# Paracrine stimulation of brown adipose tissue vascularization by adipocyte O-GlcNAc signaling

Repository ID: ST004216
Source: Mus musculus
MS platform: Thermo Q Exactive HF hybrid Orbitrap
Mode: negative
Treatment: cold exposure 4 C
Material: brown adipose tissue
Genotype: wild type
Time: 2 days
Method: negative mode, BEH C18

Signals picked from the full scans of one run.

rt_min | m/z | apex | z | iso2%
7.61 | 257.176 | 6.0e4 | - | -
7.61 | 570.334 | 5.4e4 | 1 | -
7.61 | 448.161 | 4.5e4 | - | -
7.61 | 507.338 | 2.9e4 | - | -
7.61 | 508.291 | 2.3e4 | 1 | -
7.61 | 107.795 | 2.1e4 | - | -
7.61 | 190.108 | 1.9e4 | - | -
7.61 | 124.007 | 1.7e4 | - | -
7.61 | 282.207 | 1.7e4 | - | -
7.61 | 180.034 | 1.4e4 | - | -
7.62 | 301.121 | 1.0e5 | 1 | -
7.62 | 502.306 | 1.5e4 | - | -
7.63 | 223.028 | 1.3e5 | - | -
7.63 | 281.137 | 1.2e5 | 1 | -
7.63 | 240.059 | 4.9e4 | - | -
7.63 | 548.311 | 4.6e4 | 1 | -
7.63 | 349.124 | 3.1e4 | - | -
7.63 | 565.303 | 3.0e4 | - | -
7.63 | 271.108 | 2.1e4 | - | -
7.63 | 224.028 | 1.7e4 | - | -
7.63 | 355.206 | 1.7e4 | - | -
7.63 | 601.328 | 1.5e4 | - | -
7.64 | 298.127 | 4.5e4 | - | -
7.64 | 249.149 | 3.7e4 | - | -
7.66 | 283.191 | 3.7e4 | - | -
7.66 | 253.181 | 2.3e4 | - | -
7.67 | 259.191 | 5.7e4 | 1 | -
7.67 | 329.233 | 2.1e4 | - | -
7.68 | 357.174 | 1.1e5 | 1 | -
7.69 | 327.163 | 1.9e5 | - | -
7.69 | 327.218 | 3.3e4 | - | -
7.70 | 321.077 | 2.4e4 | 1 | -
7.70 | 262.074 | 2.1e4 | - | -
7.70 | 157.123 | 1.9e4 | - | -
7.71 | 281.137 | 8.2e4 | - | -
7.71 | 369.174 | 4.3e4 | - | -
7.71 | 298.127 | 4.1e4 | - | -
7.71 | 349.124 | 2.5e4 | - | -
7.72 | 353.233 | 5.8e4 | - | -
7.72 | 169.123 | 2.1e4 | - | -
7.72 | 305.137 | 1.9e4 | - | -
7.72 | 306.146 | 1.5e4 | - | -
7.73 | 100.934 | 9.6e4 | - | -
7.73 | 297.047 | 1.6e4 | - | -
7.74 | 371.190 | 2.3e4 | - | -
7.75 | 325.148 | 2.1e4 | - | -
7.76 | 248.080 | 3.2e4 | 2 | -
7.77 | 425.103 | 4.1e4 | 1 | -
7.77 | 277.144 | 3.7e4 | - | -
7.77 | 271.191 | 3.7e4 | - | -
7.79 | 285.207 | 3.6e4 | 1 | -
7.79 | 253.181 | 1.7e4 | - | -
7.81 | 200.012 | 4.6e4 | - | -
7.81 | 202.009 | 1.5e4 | - | -
7.81 | 514.284 | 5.1e4 | 1 | -
7.81 | 533.311 | 4.2e4 | 1 | -
7.81 | 550.301 | 2.6e4 | - | -
7.81 | 523.282 | 1.7e4 | - | -
7.82 | 339.163 | 5.1e4 | 1 | -
7.83 | 314.179 | 3.4e4 | 1 | -
7.83 | 177.165 | 1.4e4 | - | -
7.84 | 283.191 | 5.6e4 | 1 | -
7.84 | 369.174 | 5.5e4 | 1 | -
7.84 | 318.174 | 1.8e4 | - | -
7.84 | 335.051 | 1.5e4 | - | -
7.86 | 353.233 | 2.3e4 | - | -
7.87 | 272.169 | 6.6e4 | 1 | -
7.88 | 285.164 | 2.5e4 | - | -
7.88 | 239.159 | 1.5e4 | - | -
7.90 | 325.202 | 6.7e4 | 1 | -
7.90 | 305.176 | 3.6e4 | - | -
7.90 | 407.240 | 2.8e4 | - | -
7.90 | 390.250 | 2.7e4 | 1 | -
7.90 | 380.221 | 2.6e4 | - | -
7.90 | 294.084 | 2.0e4 | - | -
7.90 | 428.276 | 1.6e4 | - | -
7.91 | 129.976 | 2.1e5 | - | -
7.91 | 364.226 | 1.6e4 | - | -
7.92 | 342.174 | 5.3e4 | 1 | -
7.92 | 374.255 | 2.8e4 | 1 | -
7.92 | 391.245 | 1.6e4 | - | -
7.93 | 215.165 | 2.4e4 | - | -
7.94 | 459.202 | 1.4e5 | 1 | -
7.94 | 277.144 | 2.6e4 | - | -
7.94 | 449.173 | 2.4e4 | 1 | -
7.95 | 372.239 | 6.3e4 | 1 | -
7.95 | 272.169 | 4.1e4 | 1 | -
7.95 | 362.210 | 2.9e4 | - | -
7.95 | 340.156 | 1.9e4 | - | -
7.96 | 243.196 | 3.0e4 | - | -
7.96 | 354.228 | 1.8e4 | - | -
7.96 | 517.316 | 1.7e4 | - | -
7.96 | 301.121 | 1.5e4 | - | -
7.96 | 297.116 | 1.4e4 | - | -
7.97 | 287.222 | 2.7e4 | - | -
7.97 | 504.296 | 2.8e4 | 1 | -
7.97 | 209.118 | 1.7e4 | - | -
7.97 | 299.026 | 1.5e4 | - | -
7.97 | 291.196 | 1.5e4 | - | -
7.98 | 309.207 | 2.4e5 | 1 | -
7.98 | 327.218 | 7.5e4 | 1 | -
7.98 | 344.154 | 2.6e4 | - | -
7.98 | 506.193 | 2.2e4 | - | -
7.98 | 447.134 | 2.2e4 | - | -
7.98 | 479.174 | 1.9e4 | - | -
7.98 | 395.205 | 1.8e4 | - | -
7.98 | 443.197 | 1.8e4 | - | -
7.98 | 489.203 | 1.6e4 | - | -
8.00 | 241.072 | 4.3e4 | 2 | -
8.00 | 483.151 | 2.5e4 | 1 | -
8.01 | 174.956 | 1.9e5 | - | -
8.01 | 277.181 | 3.2e4 | - | -
8.02 | 373.235 | 1.8e4 | - | -
8.02 | 429.243 | 1.4e4 | - | -
8.03 | 284.223 | 2.2e5 | 1 | -
8.03 | 356.244 | 9.6e4 | 1 | -
8.03 | 215.165 | 5.3e4 | 1 | -
8.03 | 371.190 | 4.0e4 | 1 | -
8.03 | 239.165 | 3.6e4 | 1 | -
8.03 | 267.196 | 2.6e4 | - | -
8.04 | 341.179 | 1.2e5 | 1 | -
8.04 | 345.211 | 1.4e4 | - | -
8.04 | 281.121 | 1.3e4 | - | -
8.08 | 379.210 | 2.8e4 | 1 | -
8.08 | 362.210 | 5.4e4 | 1 | 35
8.08 | 249.149 | 4.8e4 | 1 | -
8.08 | 328.213 | 4.7e4 | 1 | -
8.08 | 179.108 | 2.8e4 | - | -
8.08 | 389.229 | 2.6e4 | 1 | -
8.09 | 372.239 | 1.6e5 | 1 | -
8.10 | 354.229 | 1.4e5 | 1 | -
8.10 | 241.181 | 1.2e5 | 1 | -
8.10 | 344.200 | 6.4e4 | 1 | 32
8.10 | 259.191 | 2.6e4 | - | -
8.11 | 371.219 | 3.3e4 | - | -
8.11 | 429.243 | 1.5e4 | - | -
8.13 | 308.223 | 6.3e4 | 1 | -
8.13 | 229.181 | 3.6e4 | - | -
8.13 | 335.223 | 3.0e4 | - | -
8.14 | 283.152 | 2.7e5 | 1 | -
8.14 | 300.143 | 1.8e5 | 1 | -
8.14 | 351.140 | 6.7e4 | - | -
8.14 | 273.124 | 4.5e4 | - | -
8.14 | 244.137 | 3.0e4 | - | -
8.14 | 419.127 | 2.7e4 | - | -
8.14 | 337.119 | 2.3e4 | - | -
8.14 | 377.194 | 2.1e4 | - | -
8.14 | 354.109 | 1.8e4 | - | -
8.14 | 323.223 | 2.1e5 | 1 | -
8.14 | 194.082 | 3.5e4 | - | -
8.15 | 171.103 | 1.1e5 | 1 | -
8.15 | 395.205 | 8.1e4 | 1 | -
8.15 | 291.196 | 7.5e4 | 1 | -
8.15 | 335.150 | 4.9e4 | 1 | -
8.15 | 137.097 | 4.5e4 | - | -
8.15 | 283.191 | 4.4e4 | 1 | -
8.15 | 363.194 | 4.0e4 | - | -
8.15 | 463.192 | 3.3e4 | 1 | -
8.15 | 412.195 | 2.3e4 | - | -
8.15 | 155.108 | 1.8e4 | - | -
8.15 | 385.176 | 1.7e4 | - | -
8.15 | 431.171 | 1.4e4 | - | -
8.17 | 174.956 | 2.0e5 | - | -
8.17 | 209.118 | 8.9e4 | 1 | -
8.17 | 353.179 | 7.6e4 | - | -
8.17 | 346.215 | 5.1e4 | 1 | 31
8.17 | 249.153 | 4.0e4 | - | -
8.17 | 373.234 | 2.0e4 | - | -
8.17 | 190.109 | 1.9e4 | - | -
8.17 | 186.929 | 1.7e4 | - | -
8.17 | 197.118 | 1.6e4 | - | -
8.17 | 254.917 | 1.6e4 | - | -
8.18 | 195.139 | 8.3e4 | - | -
8.18 | 343.212 | 2.3e4 | - | -
8.18 | 223.134 | 1.7e4 | - | -
8.19 | 344.200 | 9.0e4 | 1 | 30
8.20 | 375.140 | 1.6e5 | 1 | -
8.20 | 285.207 | 1.4e5 | 1 | -
8.20 | 297.124 | 1.3e5 | 1 | 28
8.20 | 354.228 | 9.8e4 | - | -
8.20 | 479.337 | 9.6e4 | 1 | -
8.20 | 501.319 | 5.7e4 | - | -
8.20 | 487.323 | 5.6e4 | - | -
8.20 | 443.127 | 5.5e4 | 1 | -
8.20 | 179.144 | 3.5e4 | - | -
8.20 | 365.111 | 2.6e4 | - | -
8.20 | 275.142 | 2.5e4 | - | -
8.20 | 397.122 | 2.3e4 | - | -
8.20 | 177.165 | 2.1e4 | - | -
8.20 | 285.168 | 1.9e4 | - | -
8.20 | 465.109 | 1.8e4 | - | -
8.20 | 511.114 | 1.8e4 | - | -
8.20 | 433.099 | 1.8e4 | - | -
8.20 | 392.130 | 1.7e4 | - | -
8.20 | 425.302 | 1.5e4 | - | -
8.20 | 351.179 | 1.5e4 | - | -
8.20 | 291.179 | 1.4e4 | - | -
8.20 | 323.127 | 1.4e4 | - | -
8.21 | 227.165 | 5.4e4 | 1 | -
8.21 | 267.114 | 4.4e4 | 1 | -
